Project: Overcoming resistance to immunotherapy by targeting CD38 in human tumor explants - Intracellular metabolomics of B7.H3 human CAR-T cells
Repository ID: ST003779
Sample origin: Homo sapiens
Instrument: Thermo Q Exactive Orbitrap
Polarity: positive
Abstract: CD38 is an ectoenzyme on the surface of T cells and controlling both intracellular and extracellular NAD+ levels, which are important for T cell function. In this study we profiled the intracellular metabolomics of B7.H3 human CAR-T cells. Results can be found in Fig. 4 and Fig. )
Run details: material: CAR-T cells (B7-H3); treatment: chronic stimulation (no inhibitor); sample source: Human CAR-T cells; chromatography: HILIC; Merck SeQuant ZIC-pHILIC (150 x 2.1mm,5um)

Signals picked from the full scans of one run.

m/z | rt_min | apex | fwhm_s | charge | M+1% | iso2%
278.114 | 2.18 | 1.9e6 | 8 | - | - | -
151.087 | 2.18 | 1.8e6 | 10 | - | - | -
260.135 | 2.18 | 1.6e6 | 6 | - | - | -
338.098 | 2.18 | 1.5e6 | 7 | - | - | -
299.149 | 2.18 | 1.5e6 | 7 | - | - | -
181.061 | 2.18 | 1.5e6 | 8 | - | - | -
359.099 | 2.18 | 1.1e6 | 5 | - | - | -
130.086 | 2.18 | 1.1e6 | 8 | - | - | -
222.124 | 2.18 | 1.0e6 | 14 | - | - | -
187.144 | 2.18 | 9.9e5 | 15 | - | - | -
251.103 | 2.18 | 9.7e5 | 15 | - | - | -
276.098 | 2.18 | 8.4e5 | 20 | - | - | -
228.087 | 2.18 | 7.9e5 | 9 | - | - | -
226.071 | 2.18 | 7.9e5 | 7 | - | - | -
230.175 | 2.18 | 7.8e5 | 6 | - | - | -
255.106 | 2.18 | 7.6e5 | 6 | - | - | -
321.131 | 2.18 | 7.6e5 | 7 | - | - | -
167.074 | 2.18 | 7.3e5 | 20 | - | - | -
305.157 | 2.18 | 7.2e5 | 6 | - | - | -
142.123 | 2.18 | 7.0e5 | 21 | - | - | -
161.092 | 2.18 | 6.9e5 | 6 | - | - | -
219.113 | 2.18 | 6.5e5 | 9 | - | - | -
335.098 | 2.18 | 6.4e5 | 7 | - | - | -
167.088 | 2.18 | 6.4e5 | 19 | - | - | -
229.082 | 2.18 | 6.2e5 | 6 | - | - | -
180.102 | 2.18 | 5.6e5 | 13 | - | - | -
206.045 | 2.18 | 5.5e5 | 16 | - | - | -
202.087 | 2.18 | 5.5e5 | 8 | - | - | -
304.093 | 2.18 | 5.5e5 | 10 | - | - | -
269.100 | 2.18 | 5.3e5 | 22 | - | - | -
237.160 | 2.18 | 5.2e5 | 7 | - | - | -
221.092 | 2.18 | 5.1e5 | 14 | - | - | -
195.114 | 2.18 | 5.1e5 | 16 | - | - | -
260.103 | 2.18 | 5.0e5 | 15 | - | - | -
310.249 | 2.18 | 4.7e5 | 8 | - | - | -
243.098 | 2.18 | 4.5e5 | 7 | - | - | -
253.082 | 2.18 | 4.0e5 | 8 | - | - | -
194.081 | 2.18 | 4.0e5 | 8 | - | - | -
435.151 | 2.18 | 4.0e5 | 8 | - | - | -
304.129 | 2.18 | 4.0e5 | 12 | - | - | -
233.092 | 2.18 | 3.9e5 | 17 | - | - | -
400.243 | 2.18 | 3.9e5 | 8 | - | - | -
361.151 | 2.18 | 3.4e5 | 33 | - | - | -
264.098 | 2.18 | 3.3e5 | 24 | - | - | -
290.114 | 2.18 | 3.2e5 | 23 | - | - | -
223.108 | 2.18 | 3.2e5 | 16 | - | - | -
240.098 | 2.18 | 3.2e5 | 6 | - | - | -
244.108 | 2.18 | 3.2e5 | 6 | - | - | -
275.114 | 2.18 | 2.9e5 | 14 | - | - | -
312.145 | 2.18 | 2.9e5 | 14 | - | - | -
235.108 | 2.18 | 2.9e5 | 8 | - | - | -
286.165 | 2.18 | 2.7e5 | 10 | - | - | -
225.160 | 2.18 | 2.3e5 | 15 | - | - | -
126.103 | 2.20 | 2.0e6 | 6 | - | - | -
265.130 | 2.20 | 2.0e6 | 9 | - | - | -
130.098 | 2.20 | 2.0e6 | 8 | - | - | -
205.109 | 2.20 | 1.9e6 | 8 | - | - | -
178.109 | 2.20 | 1.9e6 | 8 | - | - | -
165.077 | 2.20 | 1.9e6 | 5 | - | - | -
113.071 | 2.20 | 1.8e6 | 5 | - | - | -
296.124 | 2.20 | 1.8e6 | 13 | 1 | 13 | -
232.119 | 2.20 | 1.8e6 | 8 | - | - | -
177.114 | 2.20 | 1.8e6 | 6 | - | - | -
164.093 | 2.20 | 1.8e6 | 6 | - | - | -
138.066 | 2.20 | 1.8e6 | 6 | - | - | -
287.233 | 2.20 | 1.8e6 | 6 | - | - | -
262.151 | 2.20 | 1.7e6 | 7 | - | - | -
115.087 | 2.20 | 1.7e6 | 8 | - | - | -
227.103 | 2.20 | 1.7e6 | 9 | - | - | -
141.077 | 2.20 | 1.7e6 | 8 | - | - | -
191.093 | 2.20 | 1.6e6 | 6 | - | - | -
127.087 | 2.20 | 1.6e6 | 5 | - | - | -
183.124 | 2.20 | 1.6e6 | 6 | - | - | -
176.093 | 2.20 | 1.6e6 | 8 | - | - | -
184.108 | 2.20 | 1.6e6 | 8 | - | - | -
138.103 | 2.20 | 1.6e6 | 5 | - | - | -
125.082 | 2.20 | 1.6e6 | 8 | - | - | -
218.103 | 2.20 | 1.6e6 | 6 | - | - | -
197.104 | 2.20 | 1.5e6 | 8 | - | - | -
188.093 | 2.20 | 1.5e6 | 6 | - | - | -
246.135 | 2.20 | 1.5e6 | 5 | - | - | -
117.066 | 2.20 | 1.5e6 | 8 | - | - | -
165.113 | 2.20 | 1.5e6 | 5 | - | - | -
211.119 | 2.20 | 1.5e6 | 8 | - | - | -
216.124 | 2.20 | 1.5e6 | 5 | - | - | -
85.076 | 2.20 | 1.5e6 | 5 | - | - | -
116.082 | 2.20 | 1.5e6 | 9 | - | - | -
244.119 | 2.20 | 1.5e6 | 9 | - | - | -
174.149 | 2.20 | 1.5e6 | 9 | - | - | -
279.098 | 2.20 | 1.5e6 | 49 | - | - | -
234.135 | 2.20 | 1.4e6 | 6 | - | - | -
131.082 | 2.20 | 1.4e6 | 9 | - | - | -
150.103 | 2.20 | 1.4e6 | 5 | - | - | -
128.082 | 2.20 | 1.4e6 | 5 | - | - | -
284.133 | 2.20 | 1.4e6 | 6 | - | - | -
161.082 | 2.20 | 1.4e6 | 6 | - | - | -
114.066 | 2.20 | 1.4e6 | 5 | - | - | -
209.104 | 2.20 | 1.3e6 | 8 | - | - | -
204.125 | 2.20 | 1.3e6 | 9 | - | - | -
294.109 | 2.20 | 1.3e6 | 13 | - | - | -
222.135 | 2.20 | 1.3e6 | 6 | - | - | -
223.119 | 2.20 | 1.3e6 | 8 | - | - | -
142.061 | 2.20 | 1.2e6 | 6 | - | - | -
189.114 | 2.20 | 1.2e6 | 7 | - | - | -
259.130 | 2.20 | 1.2e6 | 6 | - | - | -
142.098 | 2.20 | 1.2e6 | 7 | - | - | -
153.077 | 2.20 | 1.2e6 | 6 | - | - | -
324.119 | 2.20 | 1.2e6 | 8 | - | - | -
195.088 | 2.20 | 1.2e6 | 8 | - | - | -
99.055 | 2.20 | 1.2e6 | 7 | - | - | -
181.097 | 2.20 | 1.2e6 | 7 | - | - | -
111.092 | 2.20 | 1.2e6 | 7 | - | - | -
95.060 | 2.20 | 1.1e6 | 5 | - | - | -
148.087 | 2.20 | 1.1e6 | 16 | - | - | -
250.131 | 2.20 | 1.1e6 | 8 | - | - | -
217.109 | 2.20 | 1.1e6 | 7 | - | - | -
143.082 | 2.20 | 1.1e6 | 7 | - | - | -
236.114 | 2.20 | 1.1e6 | 6 | - | - | -
176.082 | 2.20 | 1.0e6 | 17 | - | - | -
183.088 | 2.20 | 1.0e6 | 8 | - | - | -
180.113 | 2.20 | 1.0e6 | 9 | - | - | -
113.082 | 2.20 | 1.0e6 | 9 | - | - | -
269.113 | 2.20 | 9.8e5 | 20 | - | - | -
224.114 | 2.20 | 9.4e5 | 9 | - | - | -
168.077 | 2.20 | 9.3e5 | 6 | - | - | -
214.109 | 2.20 | 9.2e5 | 6 | - | - | -
219.124 | 2.20 | 9.2e5 | 6 | - | - | -
187.098 | 2.20 | 9.1e5 | 6 | - | - | -
196.108 | 2.20 | 8.9e5 | 6 | - | - | -
218.212 | 2.20 | 8.8e5 | 14 | - | - | -
245.114 | 2.20 | 8.7e5 | 8 | - | - | -
204.087 | 2.20 | 8.6e5 | 8 | - | - | -
152.093 | 2.20 | 8.6e5 | 7 | - | - | -
235.119 | 2.20 | 8.5e5 | 5 | - | - | -
238.130 | 2.20 | 8.4e5 | 9 | - | - | -
198.149 | 2.20 | 8.3e5 | 6 | - | - | -
266.114 | 2.20 | 8.2e5 | 54 | - | - | -
124.051 | 2.20 | 8.1e5 | 8 | - | - | -
134.071 | 2.20 | 7.8e5 | 7 | - | - | -
241.119 | 2.20 | 7.6e5 | 6 | - | - | -
180.088 | 2.20 | 7.6e5 | 7 | - | - | -
109.076 | 2.20 | 7.5e5 | 6 | - | - | -
259.150 | 2.20 | 7.3e5 | 6 | - | - | -
202.119 | 2.20 | 7.3e5 | 8 | - | - | -
177.077 | 2.20 | 7.3e5 | 13 | - | - | -
248.115 | 2.20 | 7.2e5 | 7 | - | - | -
184.170 | 2.20 | 7.2e5 | 6 | - | - | -
180.077 | 2.20 | 7.1e5 | 14 | - | - | -
150.066 | 2.20 | 6.9e5 | 9 | - | - | -
103.087 | 2.20 | 6.7e5 | 20 | - | - | -
129.066 | 2.20 | 6.3e5 | 8 | - | - | -
257.150 | 2.20 | 6.2e5 | 6 | - | - | -
203.093 | 2.20 | 6.0e5 | 10 | - | - | -
238.082 | 2.20 | 5.9e5 | 8 | - | - | -
135.067 | 2.20 | 5.9e5 | 8 | - | - | -
322.103 | 2.20 | 5.4e5 | 37 | - | - | -
252.108 | 2.20 | 5.1e5 | 9 | - | - | -
274.151 | 2.20 | 5.1e5 | 6 | - | - | -
159.113 | 2.20 | 4.9e5 | 8 | - | - | -
162.103 | 2.20 | 4.9e5 | 13 | - | - | -
230.140 | 2.20 | 4.8e5 | 13 | - | - | -
258.170 | 2.20 | 4.8e5 | 7 | - | - | -
341.170 | 2.20 | 4.7e5 | 9 | - | - | -
173.092 | 2.20 | 4.7e5 | 8 | - | - | -
114.055 | 2.20 | 4.7e5 | 6 | - | - | -
145.072 | 2.20 | 4.4e5 | 6 | - | - | -
281.113 | 2.20 | 4.4e5 | 6 | - | - | -
263.114 | 2.20 | 4.2e5 | 35 | - | - | -
167.118 | 2.20 | 4.2e5 | 20 | - | - | -
261.098 | 2.20 | 4.1e5 | 10 | - | - | -
216.160 | 2.20 | 4.1e5 | 5 | - | - | -
139.062 | 2.20 | 3.9e5 | 16 | - | - | -
314.161 | 2.20 | 3.9e5 | 16 | - | - | -
253.155 | 2.20 | 3.9e5 | 7 | - | - | -
225.124 | 2.20 | 3.3e5 | 29 | - | - | -
253.119 | 2.20 | 3.2e5 | 7 | - | - | -
242.103 | 2.20 | 3.2e5 | 10 | - | - | -
225.087 | 2.22 | 2.0e6 | 13 | - | - | -
347.085 | 2.22 | 1.8e6 | 9 | - | - | -
211.108 | 2.22 | 1.1e6 | 15 | - | - | -
200.145 | 2.22 | 7.7e5 | 14 | - | - | -
162.076 | 2.22 | 7.3e5 | 12 | - | - | -
234.097 | 2.22 | 6.8e5 | 17 | - | - | -
222.156 | 2.22 | 5.1e5 | 17 | - | - | -
167.106 | 2.22 | 4.8e5 | 9 | - | - | -
310.212 | 2.22 | 4.6e5 | 12 | - | - | -
394.179 | 2.22 | 3.0e5 | 9 | - | - | -
215.139 | 2.22 | 3.0e5 | 31 | - | - | -
318.108 | 2.22 | 2.8e5 | 31 | - | - | -
362.135 | 2.22 | 2.4e5 | 8 | - | - | -
219.077 | 2.22 | 2.3e5 | 15 | - | - | -
292.092 | 2.22 | 2.2e5 | 24 | - | - | -
201.160 | 2.22 | 2.2e5 | 10 | - | - | -
168.078 | 2.24 | 3.2e5 | 8 | - | - | -
316.091 | 2.24 | 2.4e5 | 7 | - | - | -
341.098 | 2.25 | 5.4e5 | 27 | - | - | -
131.118 | 2.25 | 2.4e5 | 7 | - | - | -
104.107 | 2.27 | 2.0e6 | 48 | - | - | -
423.151 | 2.27 | 9.8e5 | 30 | 1 | 22 | -
180.066 | 2.27 | 7.2e5 | 20 | - | - | -
153.102 | 2.27 | 6.7e5 | 29 | - | - | -
189.064 | 2.27 | 5.2e5 | 16 | - | - | -
199.001 | 2.27 | 3.1e5 | 8 | - | - | -
265.082 | 2.27 | 2.6e5 | 22 | - | - | -
794.605 | 2.27 | 2.5e5 | 21 | - | - | -
186.113 | 2.27 | 2.5e5 | 20 | - | - | -
153.139 | 2.27 | 2.3e5 | 7 | - | - | -
234.077 | 2.29 | 1.1e6 | 27 | - | - | -
283.030 | 2.29 | 1.0e6 | 26 | - | - | -
233.103 | 2.29 | 9.0e5 | 17 | - | - | -
244.082 | 2.29 | 7.1e5 | 16 | - | - | -
133.076 | 2.29 | 6.5e5 | 22 | - | - | -
201.040 | 2.29 | 6.1e5 | 14 | - | - | -
211.046 | 2.29 | 4.6e5 | 23 | - | - | -
239.054 | 2.29 | 3.7e5 | 21 | - | - | -
142.086 | 2.29 | 2.5e5 | 40 | - | - | -
354.130 | 2.29 | 2.4e5 | 20 | - | - | -
141.018 | 2.29 | 2.4e5 | 12 | - | - | -
184.133 | 2.29 | 2.3e5 | 16 | - | - | -
270.109 | 2.31 | 1.7e6 | 28 | - | - | -
274.092 | 2.31 | 1.6e6 | 16 | 1 | 15 | -
305.077 | 2.31 | 5.3e5 | 21 | - | - | -
239.077 | 2.31 | 3.4e5 | 15 | - | - | -
212.149 | 2.33 | 6.5e5 | 15 | - | - | -
239.056 | 2.33 | 3.7e5 | 17 | - | - | -
334.104 | 2.33 | 2.6e5 | 17 | - | - | -
383.218 | 2.33 | 2.2e5 | 38 | - | - | -
343.097 | 2.33 | 2.0e5 | 13 | - | - | -
184.061 | 2.35 | 1.9e6 | 13 | - | - | -
217.104 | 2.35 | 1.2e6 | 14 | - | - | -
200.056 | 2.35 | 6.9e5 | 14 | - | - | -
139.123 | 2.35 | 6.5e5 | 15 | - | - | -
167.093 | 2.35 | 5.1e5 | 6 | - | - | -
179.082 | 2.35 | 4.0e5 | 47 | - | - | -
140.034 | 2.35 | 2.7e5 | 15 | - | - | -
220.072 | 2.35 | 2.4e5 | 21 | - | - | -
154.045 | 2.35 | 2.1e5 | 128 | - | - | -
185.129 | 2.35 | 2.0e5 | 12 | - | - | -
156.066 | 2.37 | 1.7e6 | 12 | - | - | -
154.050 | 2.37 | 6.1e5 | 17 | - | - | -
168.069 | 2.37 | 4.6e5 | 26 | - | - | -
173.129 | 2.37 | 3.7e5 | 19 | - | - | -
746.605 | 2.37 | 2.0e5 | 21 | - | - | -
174.113 | 2.39 | 3.0e5 | 35 | - | - | -
187.111 | 2.39 | 2.8e5 | 9 | - | - | -
400.244 | 2.39 | 2.5e5 | 48 | - | - | -
138.079 | 2.41 | 1.4e6 | 13 | - | - | -
199.072 | 2.41 | 1.3e6 | 19 | - | - | -
121.076 | 2.41 | 9.4e5 | 20 | - | - | -
271.056 | 2.41 | 4.2e5 | 22 | - | - | -
120.068 | 2.41 | 3.6e5 | 19 | - | - | -
252.134 | 2.41 | 3.2e5 | 26 | - | - | -
261.048 | 2.41 | 3.1e5 | 43 | - | - | -
308.088 | 2.41 | 3.0e5 | 27 | - | - | -
329.134 | 2.41 | 2.0e5 | 15 | - | - | -
241.082 | 2.43 | 1.6e6 | 24 | - | - | -
178.061 | 2.43 | 1.2e6 | 13 | - | - | -
342.093 | 2.43 | 1.1e6 | 33 | - | - | -
177.066 | 2.43 | 8.2e5 | 30 | - | - | -
201.076 | 2.43 | 6.5e5 | 12 | - | - | -
168.078 | 2.43 | 5.3e5 | 19 | - | - | -
328.150 | 2.43 | 4.9e5 | 24 | - | - | -
428.130 | 2.43 | 4.6e5 | 22 | - | - | -
240.064 | 2.43 | 4.0e5 | 22 | - | - | -
193.098 | 2.43 | 3.9e5 | 16 | - | - | -
293.038 | 2.43 | 3.9e5 | 21 | - | - | -
277.043 | 2.43 | 3.8e5 | 21 | - | - | -
171.065 | 2.43 | 3.6e5 | 16 | - | - | -
280.093 | 2.43 | 3.0e5 | 38 | - | - | -
237.087 | 2.43 | 2.8e5 | 61 | - | - | -
143.118 | 2.43 | 2.4e5 | 8 | - | - | -
190.061 | 2.43 | 2.1e5 | 10 | - | - | -
155.045 | 2.45 | 6.0e5 | 14 | - | - | -
154.086 | 2.45 | 3.0e5 | 38 | - | - | -
245.063 | 2.45 | 2.4e5 | 9 | - | - | -
207.096 | 2.45 | 2.2e5 | 17 | - | - | -
256.093 | 2.47 | 3.5e5 | 24 | - | - | -
124.076 | 2.49 | 7.4e5 | 12 | - | - | -
136.063 | 2.49 | 6.2e5 | 14 | - | - | -
160.076 | 2.49 | 5.4e5 | 13 | - | - | -
286.090 | 2.49 | 2.5e5 | 16 | - | - | -
308.097 | 2.49 | 2.3e5 | 23 | - | - | -
305.087 | 2.49 | 2.0e5 | 17 | - | - | -
222.053 | 2.51 | 2.0e6 | 10 | 1 | 10 | -
267.098 | 2.51 | 2.0e6 | 19 | 1 | 12 | -
198.053 | 2.51 | 2.0e6 | 10 | - | - | -
238.119 | 2.51 | 1.9e6 | 20 | - | - | -
165.066 | 2.51 | 1.1e6 | 37 | - | - | -
203.103 | 2.51 | 1.1e6 | 21 | - | - | -
236.103 | 2.51 | 7.4e5 | 30 | - | - | -
144.066 | 2.51 | 6.9e5 | 14 | - | - | -
308.124 | 2.51 | 6.0e5 | 31 | - | - | -
255.061 | 2.51 | 5.6e5 | 24 | - | - | -
85.040 | 2.51 | 4.9e5 | 17 | - | - | -
203.055 | 2.51 | 4.0e5 | 14 | - | - | -
145.050 | 2.51 | 2.7e5 | 15 | - | - | -
123.092 | 2.51 | 2.3e5 | 23 | - | - | -
240.093 | 2.51 | 2.3e5 | 23 | - | - | -
227.176 | 2.51 | 2.0e5 | 13 | - | - | -
222.040 | 2.53 | 1.1e6 | 20 | - | - | -
317.074 | 2.53 | 8.0e5 | 15 | - | - | -
220.082 | 2.53 | 7.8e5 | 14 | - | - | -
277.082 | 2.53 | 6.9e5 | 17 | 1 | 23 | -
285.108 | 2.53 | 4.6e5 | 24 | - | - | -
270.316 | 2.53 | 2.9e5 | 31 | - | - | -
209.081 | 2.53 | 2.8e5 | 16 | - | - | -
185.045 | 2.53 | 2.6e5 | 19 | - | - | -
203.220 | 2.53 | 2.1e5 | 35 | - | - | -
190.050 | 2.53 | 2.0e5 | 40 | - | - | -
287.087 | 2.54 | 2.7e5 | 29 | - | - | -
213.124 | 2.54 | 2.2e5 | 27 | - | - | -
251.066 | 2.54 | 2.1e5 | 13 | - | - | -
101.071 | 2.56 | 1.7e6 | 5 | - | - | -
155.093 | 2.56 | 1.2e6 | 5 | - | - | -
179.093 | 2.56 | 1.1e6 | 7 | - | - | -
156.077 | 2.56 | 1.0e6 | 5 | - | - | -
170.092 | 2.56 | 1.0e6 | 8 | - | - | -
193.109 | 2.56 | 9.2e5 | 7 | - | - | -
128.082 | 2.56 | 8.6e5 | 7 | - | - | -
167.093 | 2.56 | 8.4e5 | 5 | - | - | -
181.109 | 2.56 | 7.5e5 | 7 | - | - | -
141.077 | 2.56 | 7.4e5 | 6 | - | - | -
115.087 | 2.56 | 7.2e5 | 3 | - | - | -
126.103 | 2.56 | 7.1e5 | 6 | - | - | -
165.077 | 2.56 | 7.1e5 | 7 | - | - | -
139.098 | 2.56 | 6.7e5 | 5 | - | - | -
123.067 | 2.56 | 6.6e5 | 8 | - | - | -
153.077 | 2.56 | 6.4e5 | 9 | - | - | -
145.097 | 2.56 | 6.1e5 | 8 | - | - | -
208.120 | 2.56 | 5.9e5 | 8 | - | - | -
144.113 | 2.56 | 5.0e5 | 8 | - | - | -
157.072 | 2.56 | 4.8e5 | 9 | - | - | -
144.077 | 2.56 | 4.7e5 | 5 | - | - | -
130.061 | 2.56 | 2.8e5 | 21 | - | - | -
129.102 | 2.56 | 2.7e5 | 16 | - | - | -
177.077 | 2.56 | 2.6e5 | 13 | - | - | -
187.083 | 2.56 | 2.6e5 | 19 | - | - | -
204.124 | 2.56 | 2.3e5 | 7 | - | - | -
258.108 | 2.56 | 2.3e5 | 20 | - | - | -
282.118 | 2.56 | 2.3e5 | 21 | - | - | -
262.129 | 2.56 | 2.2e5 | 12 | - | - | -
154.061 | 2.56 | 2.1e5 | 7 | - | - | -
85.076 | 2.58 | 1.8e6 | 5 | - | - | -
153.066 | 2.58 | 1.5e6 | 21 | - | - | -
103.087 | 2.58 | 8.8e5 | 12 | - | - | -
175.087 | 2.58 | 4.4e5 | 14 | - | - | -
148.061 | 2.58 | 2.3e5 | 16 | - | - | -
256.065 | 2.58 | 2.1e5 | 7 | - | - | -
249.061 | 2.58 | 2.0e5 | 12 | - | - | -
295.092 | 2.60 | 9.3e5 | 21 | - | - | -
138.092 | 2.60 | 5.2e5 | 13 | - | - | -
257.063 | 2.60 | 4.2e5 | 14 | - | - | -
127.039 | 2.60 | 2.6e5 | 14 | - | - | -
276.196 | 2.60 | 2.2e5 | 97 | - | - | -
127.050 | 2.62 | 1.7e6 | 13 | - | - | -
182.081 | 2.62 | 1.3e6 | 14 | - | - | -
271.043 | 2.62 | 6.3e5 | 13 | - | - | -
183.113 | 2.62 | 5.6e5 | 26 | - | - | -
432.115 | 2.62 | 2.6e5 | 16 | - | - | -
130.123 | 2.62 | 2.2e5 | 36 | - | - | -
272.076 | 2.62 | 2.1e5 | 22 | - | - | -
241.091 | 2.62 | 2.0e5 | 14 | - | - | -
194.093 | 2.64 | 1.8e6 | 21 | 1 | 10 | -
268.129 | 2.64 | 1.3e6 | 34 | - | - | -
229.071 | 2.64 | 9.7e5 | 14 | - | - | -
139.050 | 2.64 | 7.5e5 | 26 | - | - | -
113.035 | 2.64 | 5.4e5 | 12 | - | - | -
189.114 | 2.64 | 3.9e5 | 22 | - | - | -
110.060 | 2.64 | 3.7e5 | 16 | - | - | -
243.106 | 2.64 | 3.2e5 | 15 | - | - | -
284.124 | 2.64 | 2.9e5 | 60 | - | - | -
230.066 | 2.66 | 4.2e5 | 14 | - | - | -
245.077 | 2.66 | 2.2e5 | 13 | - | - | -
89.060 | 2.68 | 6.6e5 | 15 | - | - | -
256.082 | 2.68 | 6.1e5 | 16 | - | - | -
260.076 | 2.68 | 4.4e5 | 30 | - | - | -
299.087 | 2.68 | 3.2e5 | 37 | - | - | -
112.076 | 2.68 | 2.9e5 | 29 | - | - | -
286.104 | 2.68 | 2.3e5 | 26 | - | - | -
186.149 | 2.68 | 2.2e5 | 97 | - | - | -
168.123 | 2.70 | 1.9e6 | 14 | - | - | -
182.045 | 2.70 | 8.2e5 | 23 | - | - | -
198.076 | 2.70 | 6.7e5 | 28 | - | - | -
116.017 | 2.70 | 6.2e5 | 12 | - | - | -
130.086 | 2.70 | 6.1e5 | 20 | - | - | -
133.086 | 2.70 | 3.0e5 | 15 | - | - | -
223.093 | 2.72 | 3.8e5 | 20 | - | - | -
229.199 | 2.72 | 2.3e5 | 44 | - | - | -
244.022 | 2.72 | 2.1e5 | 13 | - | - | -
214.071 | 2.74 | 1.9e6 | 68 | 1 | 10 | -
146.045 | 2.74 | 1.1e6 | 9 | - | - | -
392.288 | 2.74 | 2.3e5 | 34 | - | - | -
298.097 | 2.74 | 2.3e5 | 9 | - | - | -
297.108 | 2.76 | 1.5e6 | 34 | 1 | 16 | -
166.089 | 2.76 | 1.2e6 | 18 | - | - | -
283.093 | 2.76 | 7.7e5 | 19 | - | - | -
242.284 | 2.76 | 5.5e5 | 36 | - | - | -
184.084 | 2.76 | 4.9e5 | 16 | - | - | -
187.060 | 2.78 | 6.7e5 | 14 | - | - | -
206.139 | 2.78 | 5.8e5 | 16 | - | - | -
